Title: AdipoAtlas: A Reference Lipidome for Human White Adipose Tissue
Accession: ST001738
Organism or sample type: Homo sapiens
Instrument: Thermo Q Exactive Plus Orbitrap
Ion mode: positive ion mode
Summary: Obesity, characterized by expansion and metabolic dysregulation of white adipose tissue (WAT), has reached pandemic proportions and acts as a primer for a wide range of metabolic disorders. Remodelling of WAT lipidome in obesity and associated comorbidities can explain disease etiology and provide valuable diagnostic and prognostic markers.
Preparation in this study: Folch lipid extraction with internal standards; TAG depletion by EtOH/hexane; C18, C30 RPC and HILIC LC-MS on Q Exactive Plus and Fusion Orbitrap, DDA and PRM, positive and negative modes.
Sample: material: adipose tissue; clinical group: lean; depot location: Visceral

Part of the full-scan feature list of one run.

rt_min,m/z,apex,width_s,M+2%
0.05,259.147,7.7e6,2,4
0.05,236.071,5.9e6,4,-
0.12,157.975,1.8e7,6,-
0.12,159.970,7.0e6,7,-
0.12,151.098,3.0e6,6,-
0.15,158.972,3.4e6,26,-
0.16,175.985,5.2e6,21,-
0.17,159.970,7.5e6,12,-
0.20,157.975,1.9e7,7,-
0.21,158.012,5.1e6,26,-
0.25,198.185,5.5e6,27,-
0.26,199.001,3.6e7,31,40
0.26,157.975,1.8e7,3,-
0.26,199.999,4.3e6,25,-
0.27,181.028,3.8e6,20,-
0.33,157.975,1.8e7,17,-
0.43,159.970,6.3e6,12,-
0.50,229.010,8.0e6,5,9
0.59,429.373,2.3e8,9,3
0.59,1108.846,2.7e6,4,-
0.60,446.399,3.2e8,4,5
0.60,444.384,6.2e6,4,31
0.60,427.357,6.1e6,9,20
0.60,431.352,4.6e6,8,-
0.60,428.389,4.1e6,4,-
0.60,440.352,3.5e6,3,-
0.61,419.352,1.1e7,4,-
0.61,401.342,7.4e6,4,-
0.61,462.394,5.3e6,10,-
0.61,430.243,3.5e6,9,-
0.62,267.172,3.1e7,9,-
0.62,234.185,1.2e7,10,-
0.62,391.284,1.0e7,8,-
0.62,485.476,7.7e6,9,-
0.62,538.520,6.7e6,8,-
0.62,415.357,6.6e6,9,-
0.62,250.119,5.3e6,7,-
0.62,403.233,3.5e6,8,-
0.62,313.274,3.0e6,7,-
0.62,648.629,3.0e6,8,-
0.63,382.368,9.8e7,7,3
0.63,205.086,3.4e7,8,-
0.63,428.410,3.3e7,8,-
0.63,663.454,2.6e7,8,13
0.63,280.163,2.1e7,7,-
0.63,420.332,1.3e7,8,-
0.63,680.480,1.3e7,7,12
0.63,636.556,8.7e6,8,-
0.63,550.520,5.1e6,9,-
0.63,150.027,4.8e6,7,-
0.63,433.331,4.2e6,8,-
0.63,578.587,4.2e6,7,-
0.63,163.075,3.9e6,8,-
0.63,172.116,3.8e6,8,-
0.63,606.619,3.5e6,8,-
0.63,632.634,3.4e6,8,-
0.63,306.300,3.4e6,7,-
0.63,463.378,3.0e6,9,-
0.63,674.463,3.0e6,8,-
0.63,549.488,3.0e6,7,-
0.63,305.248,2.7e6,7,-
0.63,612.557,2.2e7,6,9
0.63,638.572,1.5e7,8,8
0.63,641.582,8.3e6,7,-
0.63,568.530,7.7e6,7,-
0.63,584.525,7.0e6,7,-
0.63,608.525,3.5e6,6,-
0.63,603.535,3.4e6,6,-
0.63,565.405,3.2e6,7,-
0.63,323.222,2.9e6,8,-
0.63,250.130,2.8e6,7,-
0.63,578.523,2.7e6,7,-
0.64,444.405,2.8e7,10,-
0.64,484.473,2.3e7,8,-
0.64,482.457,1.6e7,9,-
0.64,610.541,1.6e7,8,-
0.64,433.242,1.4e7,8,-
0.64,165.091,6.9e6,9,-
0.64,583.408,5.2e6,7,-
0.64,278.204,4.2e6,9,-
0.64,575.504,4.0e6,6,-
0.64,821.742,3.8e6,6,-
0.64,225.069,3.7e6,7,-
0.64,339.289,3.5e6,8,-
0.64,612.307,3.3e6,9,-
0.64,466.338,2.9e6,8,-
0.64,446.371,2.7e6,8,-
0.65,294.207,1.6e7,7,-
0.65,165.048,1.3e7,6,-
0.65,219.174,3.3e6,8,-
0.65,794.724,3.3e6,5,-
0.65,237.185,3.0e6,7,-
0.65,211.133,2.9e6,7,-
0.66,338.342,1.4e8,9,3
0.66,279.159,1.2e8,7,-
0.66,848.770,2.0e7,6,-
0.66,194.067,1.3e7,7,-
0.66,556.530,1.2e7,7,-
0.66,309.206,7.1e6,7,-
0.66,464.446,7.1e6,9,-
0.66,846.755,6.6e6,6,-
0.66,577.519,6.5e6,8,-
0.66,247.227,6.3e6,8,-
0.66,327.008,4.4e6,7,-
0.66,333.264,3.6e6,7,-
0.66,378.322,3.4e6,8,-
0.66,211.169,3.0e6,11,-
0.67,430.381,6.6e7,6,5
0.67,432.238,6.0e7,8,-
0.67,876.802,4.6e7,5,17
0.67,874.786,2.8e7,6,-
0.67,902.817,2.2e7,6,-
0.67,850.787,1.6e7,5,16
0.67,900.802,1.2e7,6,-
0.67,822.755,1.0e7,6,16
0.67,445.368,9.8e6,10,-
0.67,350.290,9.1e6,8,-
0.67,860.604,9.1e6,8,15
0.67,872.770,8.6e6,6,-
0.67,385.347,8.0e6,7,-
0.67,820.739,7.0e6,6,-
0.67,181.029,5.2e6,6,-
0.67,336.326,5.1e6,9,-
0.67,299.121,4.9e6,9,-
0.67,280.264,4.4e6,9,-
0.67,310.311,4.1e6,9,-
0.67,898.786,4.0e6,6,-
0.67,329.005,3.9e6,7,-
0.67,289.274,3.9e6,8,-
0.67,593.414,3.2e6,8,-
0.67,806.563,3.1e6,6,-
0.67,487.324,3.0e6,5,-
0.67,319.284,2.9e6,9,-
0.67,867.526,2.8e6,7,-
0.67,539.523,2.7e6,8,-
0.68,205.080,1.0e8,6,-
0.68,171.138,2.0e7,8,-
0.68,198.185,5.6e6,86,-
0.68,249.206,4.6e6,8,-
0.68,227.164,4.3e6,9,-
0.68,221.117,4.3e6,7,-
0.68,414.322,3.6e6,8,-
0.68,443.298,3.2e6,9,-
0.68,354.300,3.2e6,7,-
0.68,305.269,2.9e6,9,-
0.68,295.210,2.7e6,8,-
0.68,158.027,2.7e6,16,-
0.69,415.212,6.2e7,8,4
0.69,294.228,3.3e7,8,-
0.69,277.201,2.7e7,8,-
0.69,301.141,7.8e6,8,-
0.69,308.280,7.7e6,9,-
0.69,211.109,7.2e6,9,-
0.69,299.183,6.5e6,6,-
0.69,336.311,6.4e6,8,-
0.69,227.201,5.7e6,8,-
0.69,422.348,4.9e6,9,-
0.69,233.175,4.9e6,7,-
0.69,275.258,4.0e6,8,-
0.69,437.194,3.4e6,5,-
0.69,399.251,3.2e6,8,-
0.69,333.300,3.1e6,8,-
0.69,284.295,3.0e6,7,-
0.69,239.128,2.8e6,7,-
0.69,377.290,2.7e6,9,-
0.69,316.212,2.6e7,10,-
0.69,438.343,1.6e7,10,-
0.69,394.316,1.4e7,9,-
0.69,268.175,7.5e6,9,-
0.69,350.327,7.2e6,8,39
0.69,366.322,6.6e6,9,-
0.69,466.374,5.5e6,10,-
0.69,474.274,4.9e6,9,-
0.69,291.253,4.9e6,8,-
0.69,460.269,4.4e6,9,-
0.69,219.095,4.0e6,9,-
0.69,322.295,3.9e6,8,-
0.69,183.102,3.9e6,7,-
0.69,675.676,3.9e6,8,-
0.69,485.359,2.9e6,7,-
0.69,399.272,2.9e6,6,-
0.69,164.040,2.8e6,9,-
0.69,408.368,2.8e6,10,-
0.70,207.159,4.6e7,8,7
0.70,224.186,1.6e7,8,-
0.70,380.337,8.2e6,10,-
0.70,352.306,6.3e6,9,-
0.70,251.185,6.1e6,10,-
0.70,458.348,4.6e6,10,-
0.70,251.149,4.2e6,9,-
0.70,193.144,4.0e6,10,-
0.70,196.118,3.9e6,8,-
0.70,346.223,3.4e6,14,-
0.71,235.181,1.2e7,9,-
0.71,179.092,8.0e6,7,-
0.71,179.064,6.0e6,8,-
0.72,223.118,1.4e7,10,-
0.73,394.353,8.4e6,10,-
0.74,229.141,4.2e6,7,-
0.75,228.196,3.2e7,11,-
0.75,438.379,1.5e7,9,-
0.75,424.363,1.1e7,8,-
0.75,518.300,1.0e7,10,-
0.75,510.401,6.0e6,10,-
0.75,240.144,6.0e6,10,-
0.75,452.395,4.4e6,11,-
0.75,275.212,3.9e6,9,-
0.76,312.202,2.6e7,9,-
0.76,482.369,1.6e7,8,-
0.76,173.107,1.5e7,5,-
0.76,410.348,1.2e7,8,-
0.76,396.332,9.1e6,7,-
0.76,496.421,5.7e6,5,-
0.76,502.374,5.5e6,8,-
0.76,295.175,4.9e6,9,-
0.76,214.180,4.8e6,11,-
0.76,245.100,2.7e6,9,-
0.76,172.072,3.9e7,6,-
0.76,562.326,1.4e7,4,8
0.77,312.290,2.4e7,6,-
0.77,482.405,1.6e7,5,5
0.77,454.374,1.4e7,5,-
0.77,526.395,1.4e7,5,5
0.77,468.390,1.1e7,5,-
0.77,554.427,5.4e6,5,-
0.77,317.157,5.0e6,6,-
0.77,216.196,2.8e6,5,-
0.78,440.358,8.8e6,6,-
0.78,298.274,4.2e6,7,-
0.79,606.352,1.1e7,5,8
0.79,546.400,6.4e6,6,-
0.80,209.138,5.8e6,11,-
0.81,526.432,1.2e7,6,-
0.81,512.416,1.0e7,6,-
0.81,540.447,4.9e6,7,-
0.81,654.442,2.7e6,14,-
0.81,249.065,2.7e6,10,-
0.82,498.400,1.7e7,6,4
0.82,356.228,1.6e7,6,-
0.82,570.421,1.4e7,6,6
0.82,644.510,1.3e7,6,8
0.82,173.079,1.2e7,9,-
0.82,598.453,4.5e6,6,-
0.82,151.097,4.7e7,9,1
0.82,584.473,3.7e6,7,-
0.82,159.124,2.9e6,7,-
0.83,484.385,9.1e6,6,-
0.83,650.378,7.7e6,5,7
0.83,590.426,6.8e6,5,8
0.83,270.191,3.0e6,8,-
0.84,542.427,1.5e7,7,5
0.84,614.448,1.4e7,7,8
0.84,570.458,1.0e7,6,-
0.84,556.442,7.5e6,7,-
0.84,698.468,4.5e6,9,-
0.84,642.479,4.3e6,7,-
0.84,518.457,3.7e6,8,-
0.85,195.123,2.1e8,10,1
0.85,217.105,3.4e7,10,-
0.85,528.411,6.6e6,7,-
0.85,177.112,2.7e6,11,-
0.86,212.149,1.4e7,10,-
0.86,168.123,9.3e6,9,-
0.87,240.181,4.5e6,9,-
0.87,694.404,3.1e6,6,-
0.88,634.453,3.8e6,7,-
0.89,206.139,5.6e6,11,-
0.90,372.223,1.9e7,7,-
0.90,658.473,1.2e7,7,9
0.90,614.484,5.7e6,8,-
0.90,600.468,5.2e6,8,7
0.90,742.494,4.5e6,11,-
0.90,686.505,3.8e6,8,-
0.91,586.453,1.2e7,7,6
0.91,323.170,2.9e6,15,-
0.92,232.108,1.9e7,9,-
0.92,572.437,5.3e6,8,-
0.92,678.479,3.1e6,6,-
0.95,786.521,5.7e6,12,11
0.95,658.510,3.9e6,7,8
0.95,644.494,3.8e6,8,-
0.95,358.187,3.1e6,9,-
0.96,239.149,1.5e8,10,1
0.96,256.175,6.5e7,10,1
0.96,261.131,2.5e7,9,-
0.96,240.152,1.5e7,10,-
0.96,702.500,1.1e7,7,9
0.96,630.479,1.0e7,7,8
0.96,348.210,6.2e6,13,-
0.96,730.531,3.4e6,8,15
0.96,424.290,3.4e6,13,-
0.97,284.207,4.4e6,9,-
0.97,616.463,3.7e6,8,-
1.01,416.249,1.1e7,7,3
1.01,830.547,4.8e6,12,13
1.01,688.521,2.9e6,8,-
1.01,340.197,2.9e6,19,-
1.01,702.536,2.7e6,8,-
1.02,746.526,8.7e6,6,10
1.02,674.505,6.1e6,7,8
1.02,774.557,3.0e6,8,13
1.05,759.588,3.6e6,7,13
1.05,460.319,2.8e6,13,-
1.08,446.304,8.8e6,12,-
1.08,570.548,6.5e6,8,-
1.08,460.276,5.6e6,8,-
1.08,184.108,2.7e6,13,-
1.09,301.205,1.4e7,10,-
1.11,223.097,3.5e6,7,-
1.14,300.202,1.1e8,10,-
1.14,283.175,4.6e7,10,-
1.14,246.124,4.0e7,12,1
1.14,305.157,1.2e7,10,-
1.14,790.553,6.0e6,8,13
1.14,718.531,5.0e6,7,8
1.14,482.333,3.9e6,11,-
1.17,202.180,5.3e7,8,1
1.17,384.223,7.5e6,18,-
1.18,468.317,9.9e6,13,-
1.19,428.249,9.8e6,22,-
1.19,806.563,8.5e6,11,13
1.19,504.302,3.4e6,10,-
1.21,311.186,7.1e6,4,-
1.22,426.306,6.4e6,11,-
1.22,167.107,3.7e6,13,-
1.26,504.346,2.7e6,15,-
1.27,344.228,8.8e7,12,-
1.27,269.088,6.4e6,8,3
1.27,349.184,5.2e6,12,-
1.30,327.202,9.9e6,12,-
1.31,244.191,2.0e7,5,-
1.31,226.180,1.6e7,5,-
1.31,345.232,1.4e7,12,-
1.31,472.276,1.3e7,21,-
1.31,490.330,8.0e6,16,-
1.31,942.695,2.8e6,11,-
1.37,448.320,6.6e6,12,-
1.40,412.309,4.7e6,11,-
1.46,388.254,6.5e7,12,-
1.46,393.210,3.3e6,12,-
1.50,512.344,4.9e6,17,-
1.57,434.322,3.9e6,12,-
1.61,516.302,1.6e7,20,4
1.62,470.333,5.0e6,13,-
1.68,152.057,3.6e6,12,-
1.69,432.281,5.3e7,11,3
1.69,534.357,4.3e6,14,-
1.69,437.236,3.2e6,10,-
1.70,296.171,1.1e7,6,1
1.72,492.346,3.9e6,11,-
1.73,157.975,1.3e7,53,-
1.76,456.335,4.0e6,10,-
1.76,199.039,3.4e6,21,-
1.77,158.013,5.9e6,24,-
1.78,340.197,4.1e6,5,-
1.81,181.029,4.8e6,37,-
1.82,409.332,4.4e7,5,4
1.82,560.328,1.9e7,17,6
1.84,556.370,2.7e6,15,-
1.88,476.307,4.7e7,11,3
1.89,481.262,3.2e6,11,-
1.94,328.321,3.3e6,11,-
1.97,314.305,4.4e6,8,-
1.97,300.290,8.6e8,9,2
1.98,282.279,1.8e8,9,2
1.99,298.274,9.2e6,9,13
2.02,300.297,5.1e6,10,-
2.02,158.013,4.6e6,3,-
2.03,286.274,1.3e8,10,1
2.03,268.264,3.2e7,9,2
2.03,605.358,6.0e6,16,-
2.03,609.310,3.0e6,14,7
2.05,604.354,2.0e7,16,-
2.05,248.222,1.1e7,13,-
2.05,274.274,5.6e6,7,-
2.05,251.135,4.0e6,13,-
2.05,191.103,3.5e6,10,-
2.06,158.013,5.0e6,3,-
2.06,159.970,4.9e6,3,-
2.07,202.180,3.8e7,7,1
2.12,520.333,4.5e7,11,4
2.12,525.289,2.8e6,10,-
2.14,158.027,2.9e6,21,-
2.20,198.185,5.3e6,34,-
2.29,288.290,5.9e6,44,-
2.36,333.207,7.1e6,10,-
2.37,295.161,4.1e6,13,-
2.37,324.694,4.0e6,10,-
2.38,192.123,3.0e6,13,-
2.42,564.360,5.4e7,6,5
2.42,648.381,2.1e7,11,7
2.42,569.315,3.5e6,6,4
2.42,235.129,2.9e6,14,-
2.48,154.098,3.7e6,23,-
2.55,408.296,5.2e6,7,2
2.59,246.207,4.9e6,5,-
2.60,319.163,3.8e6,5,-
2.64,613.341,2.9e6,5,7
2.65,608.386,4.3e7,5,6
2.65,355.220,3.4e7,6,-
